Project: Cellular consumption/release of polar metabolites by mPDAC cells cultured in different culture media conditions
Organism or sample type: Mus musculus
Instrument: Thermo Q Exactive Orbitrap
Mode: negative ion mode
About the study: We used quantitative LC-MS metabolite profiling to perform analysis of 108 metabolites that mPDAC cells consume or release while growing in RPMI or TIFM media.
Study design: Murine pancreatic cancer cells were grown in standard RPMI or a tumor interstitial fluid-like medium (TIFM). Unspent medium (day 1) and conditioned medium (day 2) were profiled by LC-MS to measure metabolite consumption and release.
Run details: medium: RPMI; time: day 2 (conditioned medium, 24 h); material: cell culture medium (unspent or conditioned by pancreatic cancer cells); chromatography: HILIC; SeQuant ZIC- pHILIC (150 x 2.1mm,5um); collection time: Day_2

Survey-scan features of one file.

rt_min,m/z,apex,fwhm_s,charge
2.61,127.949,2.1e4,21,-
2.63,117.930,1.2e5,72,1
2.63,112.986,3.9e4,18,-
2.63,115.004,3.8e4,12,-
2.63,147.031,2.4e4,14,-
2.63,187.063,1.9e4,21,-
2.65,213.966,5.7e4,12,-
2.67,208.936,1.6e5,37,-
2.67,135.046,5.6e4,16,-
2.67,203.004,3.3e4,11,-
2.67,195.090,2.2e4,7,-
2.67,117.066,2.1e4,11,-
2.69,173.959,1.1e5,37,-
2.69,232.927,1.0e5,39,-
2.69,174.956,6.6e4,40,-
2.69,116.908,3.9e4,13,-
2.69,233.926,2.9e4,18,-
2.69,146.989,1.9e4,14,-
2.71,154.949,9.0e4,37,-
2.71,184.063,3.8e4,28,-
2.71,242.009,3.6e4,12,-
2.71,162.895,2.4e4,10,-
2.76,179.013,6.0e4,15,-
2.76,184.970,5.2e4,35,-
2.76,196.912,4.2e4,38,-
2.76,118.905,3.3e4,13,-
2.76,104.004,2.2e4,39,-
2.76,192.068,2.2e4,11,-
2.78,91.023,4.8e4,18,-
2.78,164.048,4.0e4,15,-
2.78,88.005,3.7e4,41,-
2.78,206.952,2.0e4,34,-
2.80,76.971,1.1e5,12,-
2.80,147.013,8.5e4,12,-
2.80,91.031,4.6e4,19,-
2.80,99.010,3.6e4,17,-
2.80,171.014,3.5e4,16,-
2.80,242.105,2.2e4,41,-
2.82,210.933,6.1e4,28,-
2.82,174.964,2.1e4,31,-
2.84,411.093,3.2e4,31,-
2.84,201.115,2.5e4,40,-
2.84,250.039,2.2e4,7,-
2.86,138.020,2.5e4,10,-
2.88,139.065,7.2e4,15,-
2.88,423.992,2.8e4,10,-
2.88,414.879,2.8e4,41,-
2.90,235.955,1.2e5,34,-
2.90,545.029,5.4e4,17,1
2.90,307.122,2.0e4,21,-
2.92,76.971,1.2e5,10,-
2.92,274.883,4.4e4,34,-
2.92,115.005,2.8e4,24,-
2.92,420.858,1.9e4,12,-
2.94,80.917,3.1e4,45,-
2.94,158.084,1.9e4,27,-
2.96,94.985,3.3e4,16,-
2.96,313.933,2.0e4,31,-
2.98,350.864,6.8e4,39,-
2.98,254.884,6.3e4,28,-
2.98,310.905,3.1e4,29,-
2.98,335.905,2.6e4,49,-
3.00,75.009,9.7e4,6,-
3.00,115.041,9.4e4,22,-
3.00,178.052,3.7e4,13,-
3.00,130.052,2.8e4,25,-
3.00,176.897,2.0e4,39,-
3.02,159.562,2.0e4,17,-
3.02,398.876,2.0e4,54,-
3.04,137.992,2.5e4,36,-
3.06,351.863,2.2e4,38,-
3.06,194.057,1.9e4,17,-
3.10,77.015,6.9e4,7,-
3.10,94.978,3.5e4,17,-
3.10,93.010,2.4e4,11,-
3.12,662.395,2.1e4,17,-
3.12,779.654,2.0e4,22,-
3.14,167.059,2.1e4,39,-
3.16,159.502,3.6e4,25,-
3.16,668.067,2.1e4,7,-
3.18,197.105,1.0e5,15,-
3.18,75.015,4.5e4,6,-
3.18,485.137,2.2e4,22,-
3.18,259.923,2.1e4,7,-
3.20,104.004,2.0e4,8,-
3.22,75.006,4.6e4,8,-
3.22,98.950,2.8e4,18,-
3.24,499.153,2.8e4,35,-
3.24,159.560,2.0e4,16,-
3.26,188.988,6.5e4,18,-
3.28,75.015,4.1e4,6,-
3.28,164.985,3.8e4,46,-
3.28,662.404,2.1e4,13,-
3.30,423.934,2.0e4,25,-
3.32,865.168,2.4e4,38,-
3.32,171.104,2.3e4,24,-
3.34,163.989,2.1e4,42,-
3.36,75.002,3.2e4,9,-
3.38,132.924,2.2e5,81,-
3.38,336.330,3.4e4,25,-
3.38,334.982,2.3e4,9,-
3.42,159.501,3.4e4,18,-
3.42,177.094,2.0e4,36,-
3.44,91.023,3.8e4,17,-
3.44,260.131,2.5e4,11,-
3.46,163.114,1.3e5,31,1
3.46,76.971,1.1e5,39,-
3.46,143.109,1.1e5,21,-
3.46,115.077,1.0e5,6,-
3.46,154.089,1.0e5,12,-
3.46,115.922,3.7e4,14,-
3.46,380.909,2.8e4,30,-
3.46,239.062,2.1e4,17,-
3.48,108.997,2.4e5,21,-
3.48,285.128,4.0e4,6,-
3.50,135.046,1.7e5,6,-
3.50,164.048,1.1e5,6,-
3.50,99.010,7.5e4,6,-
3.50,171.068,3.8e4,11,-
3.50,175.099,3.7e4,5,-
3.50,172.099,3.1e4,5,-
3.50,157.088,2.9e4,8,-
3.50,393.045,2.7e4,7,-
3.50,110.994,2.3e4,19,-
3.52,545.028,1.3e5,8,1
3.52,307.122,1.2e5,7,-
3.52,158.084,8.4e4,8,-
3.52,101.062,6.1e4,6,-
3.52,192.068,5.3e4,6,-
3.52,75.006,4.7e4,10,-
3.52,157.052,3.7e4,8,-
3.52,178.967,3.7e4,7,-
3.52,372.160,3.5e4,7,-
3.52,143.072,3.5e4,10,-
3.52,131.072,3.1e4,6,-
3.52,609.198,2.9e4,6,-
3.52,137.968,2.9e4,16,-
3.52,215.116,2.6e4,5,-
3.52,165.051,2.5e4,7,-
3.52,159.104,2.3e4,6,-
3.52,120.058,2.2e4,6,-
3.52,185.084,1.9e4,11,-
3.54,162.904,8.0e4,7,-
3.54,164.901,5.0e4,7,-
3.54,133.088,3.4e4,5,-
3.54,123.057,3.1e4,5,-
3.54,209.047,3.0e4,7,-
3.54,662.398,2.4e4,48,-
3.54,129.078,2.3e4,5,-
3.54,138.021,2.2e4,23,-
3.56,133.993,4.2e4,17,-
3.56,180.071,3.8e4,7,-
3.56,116.935,3.4e4,12,-
3.56,190.056,3.3e4,7,-
3.58,75.016,5.2e4,8,-
3.58,75.004,3.8e4,12,-
3.58,638.004,2.8e4,25,-
3.58,142.959,2.6e4,7,-
3.58,149.029,2.2e4,7,-
3.60,194.057,2.3e5,8,-
3.60,188.037,8.2e4,8,-
3.60,150.067,3.7e4,11,-
3.60,94.978,3.7e4,17,-
3.60,423.987,2.6e4,6,-
3.60,463.906,2.3e4,10,-
3.60,171.849,1.9e4,18,-
3.62,203.836,5.6e4,13,-
3.64,107.935,1.5e5,17,-
3.64,194.870,1.4e5,12,-
3.64,214.835,9.0e4,12,-
3.64,130.932,8.1e4,8,-
3.64,205.834,6.7e4,14,-
3.64,169.851,5.7e4,18,-
3.64,116.935,4.7e4,16,-
3.64,293.109,3.4e4,12,-
3.64,216.832,3.0e4,12,-
3.64,141.925,3.0e4,6,-
3.64,144.917,2.2e4,23,-
3.66,196.868,1.5e5,12,-
3.66,125.901,1.2e5,12,-
3.66,127.898,9.4e4,19,-
3.66,212.836,7.8e4,12,-
3.66,187.907,4.0e4,18,-
3.66,207.832,3.5e4,12,-
3.66,207.109,2.7e4,8,-
3.66,134.866,2.5e4,16,-
3.66,104.004,2.1e4,14,-
3.66,178.817,2.1e4,10,-
3.68,195.062,6.8e4,11,-
3.68,167.853,4.2e4,17,-
3.68,198.867,3.4e4,11,-
3.68,182.962,3.3e4,12,-
3.68,132.930,3.0e4,25,-
3.68,114.903,2.5e4,19,-
3.70,75.011,1.1e5,13,-
3.70,242.015,7.7e4,10,-
3.70,75.012,5.0e4,24,-
3.70,132.869,3.8e4,23,-
3.72,143.917,2.1e5,21,-
3.72,176.022,1.0e5,17,-
3.72,114.937,9.6e4,22,-
3.72,375.034,9.3e4,13,1
3.72,141.925,3.5e4,11,-
3.72,415.027,2.3e4,16,-
3.72,116.960,2.2e4,105,-
3.72,195.915,2.0e4,17,-
3.74,604.997,5.2e4,17,1
3.76,206.050,4.8e4,11,-
3.76,729.095,2.4e4,13,-
3.76,186.115,2.0e4,10,-
3.78,229.041,3.4e4,13,-
3.78,176.524,3.1e4,11,-
3.78,613.735,2.1e4,16,-
3.80,146.029,1.9e4,12,-
3.82,176.040,3.8e4,12,-
3.82,159.504,3.6e4,23,-
3.82,85.005,2.6e4,7,-
3.84,298.959,1.4e5,9,-
3.84,114.021,1.2e5,15,-
3.84,376.937,2.9e4,7,-
3.84,130.932,2.6e4,11,-
3.84,126.988,2.5e4,10,-
3.86,159.500,3.1e4,13,-
3.86,104.004,2.2e4,12,-
3.86,638.015,2.2e4,10,-
3.92,357.035,3.7e4,13,-
3.92,379.146,3.2e4,15,-
3.92,155.007,3.1e4,7,-
3.92,205.094,2.6e4,15,-
3.94,139.078,3.2e4,15,-
3.94,117.057,2.7e4,17,-
3.94,159.562,2.2e4,31,-
3.98,125.902,2.9e4,14,-
4.00,138.068,2.6e4,14,-
4.00,140.979,2.2e4,63,-
4.00,553.739,2.0e4,8,-
4.03,147.031,7.3e4,13,-
4.05,220.938,4.2e4,153,-
4.05,130.088,2.0e4,65,-
4.07,87.046,1.1e5,13,-
4.07,159.068,3.6e4,25,-
4.07,150.057,3.4e4,14,-
4.07,141.925,3.3e4,13,-
4.07,131.036,2.4e4,22,-
4.07,104.004,2.4e4,19,-
4.09,267.093,2.1e5,13,1
4.09,76.971,1.4e5,42,-
4.09,111.021,6.0e4,33,-
4.09,192.090,3.9e4,12,-
4.09,75.007,2.2e4,11,-
4.10,184.063,6.5e4,14,-
4.10,350.021,6.2e4,13,-
4.10,193.102,3.0e4,14,-
4.10,138.040,2.9e4,5,-
4.10,349.024,2.0e4,12,-
4.12,227.069,8.2e4,12,-
4.12,138.057,2.7e4,12,-
4.14,368.031,2.7e4,12,-
4.14,144.068,2.3e4,13,-
4.16,255.091,3.8e4,19,-
4.16,423.938,2.2e4,29,-
4.18,320.898,4.2e4,8,-
4.18,213.014,2.7e4,14,-
4.18,540.835,2.2e4,12,-
4.25,307.959,2.7e4,14,-
4.25,94.990,2.3e4,39,-
4.27,163.091,2.7e4,16,-
4.27,166.052,2.1e4,14,-
4.27,125.903,2.1e4,7,-
4.27,145.052,2.0e4,39,-
4.29,357.104,4.1e4,11,-
4.29,141.925,3.6e4,21,-
4.31,175.026,4.3e4,33,-
4.33,275.937,2.7e4,24,-
4.33,206.952,2.4e4,99,-
4.33,360.891,2.4e4,22,-
4.33,255.994,2.1e4,15,-
4.33,139.005,2.0e4,24,-
4.35,194.047,7.0e4,12,-
4.35,115.034,3.4e4,11,-
4.35,126.954,3.3e4,12,-
4.37,115.005,4.5e4,27,-
4.37,144.050,4.1e4,5,-
4.37,637.995,2.8e4,31,-
4.37,167.067,2.0e4,24,-
4.41,414.879,3.7e4,81,-
4.43,212.004,6.5e4,13,-
4.43,139.977,3.0e4,36,-
4.43,137.988,2.2e4,40,-
4.45,136.992,2.6e4,6,-
4.47,204.068,1.9e5,15,-
4.47,638.010,2.1e4,15,-
4.47,299.916,2.1e4,117,-
4.47,159.559,1.9e4,71,-
4.49,298.916,7.6e4,164,-
4.49,112.986,2.0e4,24,-
4.49,502.849,1.9e4,10,-
4.53,144.050,1.8e5,16,-
4.53,281.110,6.9e4,16,-
4.53,159.498,2.8e4,6,-
4.53,423.991,2.3e4,7,-
4.53,637.983,1.9e4,8,-
4.55,197.960,3.4e4,58,-
4.55,205.072,2.3e4,15,-
4.57,192.035,4.5e4,16,-
4.57,115.921,2.1e4,10,-
4.57,355.069,2.1e4,12,-
4.59,181.102,1.4e5,17,-
4.59,415.981,3.1e4,13,-
4.61,115.041,5.0e4,19,-
4.61,179.036,4.9e4,23,-
4.61,77.015,4.3e4,12,-
4.61,188.067,3.6e4,19,-
4.61,115.004,3.6e4,22,-
4.61,93.010,2.5e4,35,-
4.61,162.024,2.3e4,12,-
4.61,423.935,2.2e4,44,-
4.63,242.015,2.4e5,15,1
4.67,222.079,5.5e4,18,-
4.67,423.966,2.4e4,10,-
4.69,276.934,7.9e4,226,-
4.69,125.901,3.1e4,15,-
4.69,637.986,2.5e4,7,-
4.73,103.041,2.8e4,19,-
4.73,396.046,2.0e4,17,-
4.75,313.933,1.9e4,74,-
4.77,337.901,3.5e4,65,-
4.77,338.898,1.9e4,77,-
4.79,228.934,5.1e4,144,-
4.79,115.922,2.8e4,22,-
4.79,166.995,2.7e4,23,-
4.81,159.497,2.7e4,8,-
4.83,118.034,5.3e4,12,-
4.83,227.999,2.3e4,15,-
4.83,134.062,2.1e4,13,-
4.85,637.993,2.9e4,11,-
4.85,420.858,2.0e4,48,-
4.87,139.065,2.1e5,15,-
4.87,335.905,2.9e4,23,-
4.89,90.020,1.5e5,17,-
4.89,86.025,4.8e4,15,-
4.89,280.117,2.5e4,16,-
4.89,220.104,2.1e4,11,-
4.89,104.004,1.9e4,11,-
4.91,80.001,2.6e4,16,-
4.91,297.920,2.2e4,93,-
4.93,637.981,2.6e4,15,-
4.95,668.028,2.1e4,8,-
4.95,163.989,2.0e4,44,-
4.97,185.014,6.2e4,15,-
4.97,94.984,3.8e4,25,-
4.97,865.169,2.3e4,24,-
4.99,177.042,9.3e4,18,-
4.99,267.093,5.0e4,18,-
4.99,113.037,2.8e4,24,-
5.01,284.943,1.6e5,13,-
5.01,389.094,3.7e4,22,-
5.01,142.052,3.6e4,19,-
5.01,112.972,2.9e4,13,-
5.03,188.941,7.8e4,210,-
5.05,277.966,5.0e4,135,-
5.05,132.013,4.1e4,16,-
5.05,115.004,3.7e4,16,-
5.05,362.921,2.7e4,12,-
5.05,138.021,2.0e4,16,-
5.05,463.849,2.0e4,21,-
5.07,277.020,7.9e4,19,-
5.07,450.986,2.2e4,17,-
5.09,423.946,3.1e4,5,-
5.11,753.679,1.9e4,13,-
5.13,162.961,3.9e4,54,-
5.13,115.921,2.7e4,10,-
5.15,96.978,1.5e5,67,-
5.15,76.971,1.4e5,57,-
5.15,141.925,4.3e4,86,-
5.15,401.102,3.9e4,16,-
5.15,144.031,3.0e4,16,-
5.15,226.132,2.4e4,14,-
5.17,400.058,4.5e4,11,-
5.17,148.045,2.4e4,16,-
5.17,236.095,2.0e4,22,-
5.19,392.072,6.5e4,18,1
5.19,409.088,2.9e4,19,-
5.19,322.080,2.7e4,18,-
5.19,400.871,2.1e4,76,-
5.21,326.127,2.1e5,20,1
5.21,149.048,5.0e4,16,-
5.21,115.004,2.5e4,8,-
5.21,294.906,2.2e4,24,-
5.23,500.093,3.7e4,19,-
5.25,134.037,7.2e4,17,-
5.27,424.004,2.4e4,7,-
5.27,662.404,2.0e4,36,-
5.29,94.978,4.0e4,16,-
5.29,145.985,2.4e4,68,-
5.29,423.940,1.9e4,26,-
5.29,104.004,1.9e4,14,-
5.31,417.050,5.2e4,12,-
5.31,115.005,2.9e4,22,-
5.31,152.048,2.0e4,13,-
